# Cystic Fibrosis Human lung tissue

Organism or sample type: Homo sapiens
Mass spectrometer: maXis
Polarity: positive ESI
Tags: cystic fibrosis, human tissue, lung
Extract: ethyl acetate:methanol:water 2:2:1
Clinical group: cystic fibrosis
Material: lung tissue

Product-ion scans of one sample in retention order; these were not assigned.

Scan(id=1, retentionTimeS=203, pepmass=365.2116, peakList=[
    (129.1026,39),
    (130.0857,41),
    (141.1021,44),
    (147.1108,48),
    (157.0984,37),
    (167.0823,28),
    (169.0972,23),
    (185.0920,41),
    (185.1638,100),
    (213.1601,82),
    (250.1277,26),
    (262.1390,51),
    (356.2038,26),
    (365.2112,45)
])

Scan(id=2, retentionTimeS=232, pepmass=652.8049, peakList=[
    (129.1029,21),
    (130.1068,5),
    (213.0904,6),
    (226.1194,9),
    (244.1290,11),
    (258.1434,5),
    (276.1556,7),
    (344.1277,6),
    (387.1770,5),
    (415.1610,8),
    (500.2767,5),
    (544.2086,14),
    (585.2430,4),
    (652.8063,100)
])

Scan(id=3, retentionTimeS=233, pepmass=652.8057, peakList=[
    (129.1015,46),
    (203.0803,6),
    (213.0864,9),
    (226.1172,19),
    (244.1284,10),
    (258.1469,18),
    (276.1531,12),
    (337.1500,8),
    (389.2405,8),
    (415.1610,14),
    (518.2808,8),
    (544.2043,11),
    (629.2780,7),
    (652.8105,100)
])

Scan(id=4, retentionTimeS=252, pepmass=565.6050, peakList=[
    (104.0528,7),
    (129.1033,31),
    (147.1140,9),
    (201.0873,6),
    (213.0883,7),
    (215.1408,10),
    (226.1177,7),
    (240.1335,15),
    (245.1319,6),
    (269.1491,6),
    (409.2083,8),
    (413.1928,6),
    (492.2949,7),
    (565.6046,100)
])

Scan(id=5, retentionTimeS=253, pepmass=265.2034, peakList=[
    (110.1004,2),
    (161.1320,2),
    (176.1443,2),
    (198.1552,13),
    (206.1716,6),
    (207.1598,5),
    (214.1685,4),
    (215.1789,5),
    (235.1748,15),
    (236.1853,3),
    (244.1803,49),
    (245.1840,5),
    (256.1966,4),
    (265.2038,100)
])

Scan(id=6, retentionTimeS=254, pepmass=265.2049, peakList=[
    (105.0710,2),
    (126.0905,1),
    (133.1023,2),
    (198.1566,14),
    (205.1641,1),
    (206.1722,5),
    (207.1618,8),
    (214.1699,1),
    (215.1765,2),
    (235.1745,14),
    (244.1809,54),
    (245.1820,3),
    (256.1982,4),
    (265.2051,100)
])

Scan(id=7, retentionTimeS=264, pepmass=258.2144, peakList=[
    (98.0975,4),
    (100.1118,8),
    (133.0981,3),
    (143.0917,3),
    (147.1158,4),
    (173.1299,3),
    (213.1645,4),
    (249.2086,5),
    (258.2137,100)
])

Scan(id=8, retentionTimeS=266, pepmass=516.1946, peakList=[
    (120.0787,6),
    (157.0646,4),
    (269.0909,100),
    (270.0930,21),
    (271.0948,4),
    (356.2920,4),
    (374.3092,3)
])

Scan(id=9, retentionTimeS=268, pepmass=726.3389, peakList=[
    (129.1028,45),
    (174.1386,9),
    (226.1162,9),
    (227.1185,11),
    (240.1336,17),
    (244.1261,12),
    (258.1502,9),
    (294.1850,11),
    (344.1288,7),
    (355.1700,7),
    (423.2396,8),
    (544.2097,13),
    (724.3815,7),
    (726.3390,100)
])

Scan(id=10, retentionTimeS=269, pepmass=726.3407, peakList=[
    (129.1026,64),
    (213.0889,7),
    (226.1213,16),
    (240.1345,21),
    (244.1304,13),
    (294.1827,13),
    (332.1298,6),
    (344.1350,8),
    (405.2123,8),
    (544.2121,11),
    (545.2156,7),
    (723.3623,6),
    (724.3442,6),
    (726.3409,100)
])

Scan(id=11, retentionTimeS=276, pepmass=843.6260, peakList=[
    (226.1537,40),
    (245.0761,70),
    (267.1342,87),
    (328.1145,46),
    (346.1285,100),
    (467.2084,27),
    (491.1757,67),
    (509.1923,32),
    (590.2483,28),
    (608.2600,33),
    (609.2630,30),
    (816.3841,63),
    (836.8889,31),
    (843.6260,45)
])

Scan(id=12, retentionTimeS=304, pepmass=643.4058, peakList=[
    (124.0775,8),
    (133.0885,5),
    (177.1104,7),
    (295.6852,7),
    (333.0638,100),
    (334.0646,24),
    (335.0541,8),
    (634.8937,11),
    (635.3895,9),
    (643.4010,16)
])

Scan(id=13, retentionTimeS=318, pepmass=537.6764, peakList=[
    (115.0504,3),
    (143.0818,100),
    (144.0852,9),
    (160.0426,15),
    (165.0643,4),
    (177.1104,2),
    (182.0254,5),
    (302.1159,5),
    (359.1348,5),
    (360.1358,3),
    (398.0782,15),
    (399.0862,2),
    (518.1710,16),
    (519.1719,6)
])

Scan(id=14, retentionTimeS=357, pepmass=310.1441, peakList=[
    (105.0691,3),
    (117.0686,3),
    (148.1124,25),
    (149.1138,7),
    (310.1419,100)
])

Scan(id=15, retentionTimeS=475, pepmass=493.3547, peakList=[
    (104.1072,19),
    (124.9999,9),
    (184.0742,100),
    (185.0754,3),
    (199.0431,2),
    (240.1057,3),
    (258.1107,4),
    (313.2699,5),
    (478.3293,7)
])

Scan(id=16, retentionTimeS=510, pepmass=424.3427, peakList=[
    (363.2563,21),
    (364.2571,5),
    (365.2638,5),
    (422.3290,8),
    (424.3435,100)
])

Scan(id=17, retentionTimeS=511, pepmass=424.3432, peakList=[
    (363.2526,16),
    (364.2541,8),
    (365.2693,7),
    (366.2671,8),
    (424.3431,100)
])

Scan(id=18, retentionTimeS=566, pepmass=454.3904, peakList=[
    (268.1542,3),
    (454.3898,100)
])

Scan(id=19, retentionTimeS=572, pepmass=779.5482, peakList=[
    (146.9818,6),
    (184.0740,100),
    (185.0772,6),
    (598.4818,4)
])

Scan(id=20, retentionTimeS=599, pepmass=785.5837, peakList=[
    (104.1084,2),
    (124.9979,4),
    (146.9818,5),
    (184.0737,100),
    (185.0776,9),
    (186.0762,4),
    (781.5503,9),
    (782.5651,29),
    (783.5714,27),
    (785.5821,6)
])

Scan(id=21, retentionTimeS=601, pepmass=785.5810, peakList=[
    (146.9833,8),
    (184.0734,100),
    (185.0770,9),
    (186.0799,3),
    (576.5059,3),
    (598.4946,3),
    (601.5276,2),
    (781.5525,11),
    (782.5678,35),
    (783.5709,27),
    (785.5853,3)
])

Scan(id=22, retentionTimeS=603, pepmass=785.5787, peakList=[
    (125.0007,3),
    (146.9784,6),
    (184.0733,100),
    (185.0761,8),
    (781.5521,10),
    (782.5679,27),
    (783.5737,21),
    (785.5829,3)
])

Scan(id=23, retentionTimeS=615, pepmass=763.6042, peakList=[
    (124.9998,5),
    (184.0744,100),
    (185.0780,17),
    (186.0744,4),
    (758.5508,3),
    (759.5757,39),
    (760.5792,25),
    (761.5800,7),
    (763.5937,2)
])

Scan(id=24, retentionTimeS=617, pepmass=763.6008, peakList=[
    (124.9992,7),
    (126.0059,4),
    (166.0562,3),
    (184.0747,100),
    (185.0767,23),
    (186.0777,19),
    (759.5735,43),
    (760.5797,22),
    (761.5764,6)
])

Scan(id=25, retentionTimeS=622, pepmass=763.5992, peakList=[
    (124.9989,2),
    (184.0735,100),
    (185.0756,13),
    (186.0775,5),
    (759.5679,39),
    (760.5740,34),
    (761.5719,12)
])

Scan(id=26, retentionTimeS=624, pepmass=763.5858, peakList=[
    (124.9965,3),
    (184.0739,100),
    (185.0773,15),
    (186.0779,7),
    (187.0816,2),
    (759.5739,39),
    (760.5759,30),
    (761.5775,14)
])

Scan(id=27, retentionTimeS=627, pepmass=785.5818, peakList=[
    (124.9985,4),
    (146.9816,5),
    (184.0731,100),
    (185.0772,10),
    (186.0768,2),
    (598.4703,2),
    (781.5498,7),
    (782.5638,23),
    (783.5668,15),
    (785.5833,8)
])

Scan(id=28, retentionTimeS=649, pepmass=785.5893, peakList=[
    (124.9994,3),
    (184.0748,100),
    (185.0769,8),
    (781.5553,3),
    (782.5670,6),
    (783.5745,5),
    (785.5897,12)
])

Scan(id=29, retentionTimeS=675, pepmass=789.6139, peakList=[
    (120.9646,2),
    (124.9994,8),
    (146.9803,5),
    (164.0108,3),
    (184.0744,100),
    (185.0767,9),
    (186.0761,3),
    (785.5859,13),
    (786.5905,13),
    (787.6049,6),
    (787.6733,4),
    (789.6213,5)
])

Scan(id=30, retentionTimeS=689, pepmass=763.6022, peakList=[
    (125.0002,3),
    (126.9963,3),
    (166.0674,2),
    (184.0731,100),
    (185.0769,17),
    (186.0736,5),
    (577.5093,5),
    (759.5706,33),
    (760.5735,19),
    (761.5801,6)
])

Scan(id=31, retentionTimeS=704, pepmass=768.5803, peakList=[
    (119.0874,2),
    (124.9993,4),
    (146.9818,2),
    (184.0734,100),
    (185.0773,4),
    (186.0779,4),
    (341.3131,3),
    (627.5312,6),
    (628.5325,2),
    (766.5714,14),
    (768.5834,20)
])

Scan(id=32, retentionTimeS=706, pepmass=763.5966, peakList=[
    (124.9985,6),
    (146.9836,3),
    (184.0733,100),
    (185.0759,12),
    (186.0744,7),
    (577.5253,4),
    (759.5746,18),
    (760.5741,10),
    (761.5702,5),
    (763.5911,4)
])

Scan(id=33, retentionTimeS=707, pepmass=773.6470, peakList=[
    (146.9848,7),
    (184.0742,100),
    (185.0757,21),
    (186.0796,7),
    (630.5618,4),
    (769.5886,21),
    (770.5987,15),
    (771.5938,10)
])

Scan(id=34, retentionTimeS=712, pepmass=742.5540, peakList=[
    (125.0004,8),
    (146.9827,7),
    (184.0730,100),
    (185.0750,5),
    (339.2820,4),
    (603.5313,10)
])

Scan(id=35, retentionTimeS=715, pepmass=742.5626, peakList=[
    (124.9997,9),
    (146.9818,5),
    (184.0729,100),
    (185.0757,9),
    (265.2520,2),
    (537.4777,2),
    (603.5346,7),
    (604.5471,3),
    (740.5098,2),
    (742.5574,13)
])

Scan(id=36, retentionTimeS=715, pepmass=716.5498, peakList=[
    (184.0729,100),
    (577.5185,10),
    (578.5131,8),
    (716.5488,10)
])

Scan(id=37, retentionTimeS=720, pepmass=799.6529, peakList=[
    (124.9992,7),
    (184.0730,100),
    (185.0766,24),
    (186.0793,6),
    (195.0026,5),
    (795.6053,38),
    (796.6075,32),
    (797.5996,16),
    (799.6636,8)
])

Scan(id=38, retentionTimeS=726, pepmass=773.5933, peakList=[
    (125.0016,6),
    (184.0745,100),
    (185.0768,16),
    (186.0779,10),
    (337.2694,3),
    (769.5912,25),
    (770.5988,16),
    (771.6083,8),
    (773.5878,8)
])

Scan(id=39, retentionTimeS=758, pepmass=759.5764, peakList=[
    (124.9963,7),
    (184.0738,100),
    (185.0770,15),
    (755.5397,5),
    (756.5502,9),
    (759.5706,15)
])

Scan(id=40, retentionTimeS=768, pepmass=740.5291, peakList=[
    (184.0731,100),
    (185.0736,12),
    (186.0760,6),
    (195.0035,6),
    (219.2119,6),
    (311.2596,5),
    (313.2670,7),
    (549.4844,57),
    (550.4869,28),
    (551.4874,8),
    (597.4923,7),
    (736.5777,11),
    (737.5693,8)
])

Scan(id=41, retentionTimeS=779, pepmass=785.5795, peakList=[
    (125.0001,6),
    (146.9814,6),
    (184.0714,100),
    (185.0751,11),
    (313.2742,5),
    (599.4981,7),
    (600.5133,5),
    (601.5118,8),
    (734.5463,4),
    (781.5453,10),
    (782.5549,16),
    (783.5560,18),
    (785.5896,12)
])

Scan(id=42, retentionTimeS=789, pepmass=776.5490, peakList=[
    (184.0745,100),
    (185.0747,6),
    (339.2909,11),
    (772.6009,6),
    (773.5906,6),
    (776.5437,7)
])

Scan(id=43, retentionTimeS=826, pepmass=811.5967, peakList=[
    (124.9974,3),
    (184.0726,100),
    (185.0740,7),
    (807.5638,4),
    (808.5741,3),
    (809.5656,3),
    (811.5964,16)
])

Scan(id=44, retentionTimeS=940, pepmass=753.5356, peakList=[
    (109.1012,2),
    (125.0016,5),
    (146.9828,6),
    (184.0739,100),
    (185.0778,4),
    (542.4794,2),
    (551.5041,3),
    (573.4841,3),
    (574.4962,2),
    (750.5394,2)
])

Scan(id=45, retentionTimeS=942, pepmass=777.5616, peakList=[
    (146.9837,14),
    (184.0740,100),
    (775.6271,5)
])

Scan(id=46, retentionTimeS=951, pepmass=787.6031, peakList=[
    (124.9998,4),
    (146.9831,2),
    (184.0739,100),
    (185.0766,6),
    (186.0785,2),
    (783.5687,5),
    (784.5688,3),
    (785.5934,2),
    (787.6044,14)
])

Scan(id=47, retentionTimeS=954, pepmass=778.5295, peakList=[
    (124.9991,9),
    (146.9810,7),
    (184.0720,100),
    (185.0763,5),
    (577.5204,3),
    (599.5076,2),
    (725.5359,2),
    (776.6458,3),
    (778.5306,4)
])

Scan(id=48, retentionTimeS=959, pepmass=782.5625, peakList=[
    (124.9990,3),
    (146.9813,3),
    (184.0732,100),
    (185.0750,3),
    (780.5436,3),
    (782.5619,23)
])

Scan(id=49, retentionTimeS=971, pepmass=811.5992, peakList=[
    (125.0003,4),
    (184.0734,100),
    (185.0760,8),
    (186.0783,3),
    (807.5695,12),
    (808.5731,12),
    (809.5815,7),
    (811.6036,9)
])

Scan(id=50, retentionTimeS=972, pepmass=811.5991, peakList=[
    (124.9985,4),
    (184.0729,100),
    (185.0755,8),
    (186.0786,2),
    (807.5685,5),
    (808.5774,13),
    (809.5779,9),
    (811.5982,10)
])

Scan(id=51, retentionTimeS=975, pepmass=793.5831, peakList=[
    (125.0003,5),
    (146.9824,5),
    (184.0738,100),
    (185.0751,8),
    (186.0766,6),
    (339.2887,6),
    (603.5365,5),
    (604.5304,6),
    (605.5421,7),
    (734.5638,7),
    (735.5563,4),
    (791.5881,6),
    (793.5849,20)
])

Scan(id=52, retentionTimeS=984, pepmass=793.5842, peakList=[
    (146.9795,10),
    (184.0722,100),
    (184.1064,8),
    (185.0742,16),
    (186.0731,5),
    (603.5255,10),
    (782.5587,8),
    (783.5683,8),
    (790.5768,15),
    (791.5704,7)
])

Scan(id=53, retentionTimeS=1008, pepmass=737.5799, peakList=[
    (125.0006,3),
    (184.0754,100),
    (185.0776,9),
    (733.5630,6),
    (734.5717,31),
    (735.5763,28)
])

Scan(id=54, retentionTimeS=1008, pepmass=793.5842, peakList=[
    (124.9989,6),
    (184.0752,100),
    (185.0741,6),
    (339.2878,9),
    (603.5291,8),
    (604.5363,11),
    (651.5477,8),
    (732.5529,8),
    (734.5582,9),
    (782.5712,6),
    (783.5820,8),
    (790.5851,11),
    (791.5763,6),
    (793.5825,11)
])

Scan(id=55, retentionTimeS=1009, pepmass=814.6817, peakList=[
    (125.0023,6),
    (184.0739,100),
    (185.0814,9),
    (186.0786,13),
    (187.0797,8),
    (627.5350,4),
    (810.5873,19),
    (811.5992,11),
    (812.6129,14)
])

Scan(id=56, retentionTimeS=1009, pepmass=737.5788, peakList=[
    (125.0009,5),
    (184.0742,100),
    (185.0774,7),
    (186.0787,5),
    (733.5577,8),
    (734.5688,23),
    (735.5754,13),
    (737.5692,2)
])

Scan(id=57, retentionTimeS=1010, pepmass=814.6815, peakList=[
    (125.0006,10),
    (184.0737,100),
    (185.0753,12),
    (186.0789,8),
    (810.5911,13),
    (811.6033,19),
    (812.6077,14),
    (814.6696,7)
])

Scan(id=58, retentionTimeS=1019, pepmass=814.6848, peakList=[
    (125.0010,7),
    (184.0735,100),
    (185.0747,16),
    (186.0850,4),
    (627.5362,4),
    (629.5318,5),
    (760.5722,4),
    (810.5861,12),
    (811.5959,10),
    (812.6210,21)
])

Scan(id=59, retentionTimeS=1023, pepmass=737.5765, peakList=[
    (125.0001,3),
    (184.0737,100),
    (185.0769,12),
    (186.0762,5),
    (733.5547,18),
    (734.5623,28),
    (735.5696,16),
    (737.5695,2)
])

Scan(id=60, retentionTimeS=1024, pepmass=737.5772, peakList=[
    (124.9999,4),
    (184.0744,100),
    (185.0767,14),
    (186.0777,4),
    (733.5586,16),
    (734.5634,28),
    (735.5688,19)
])
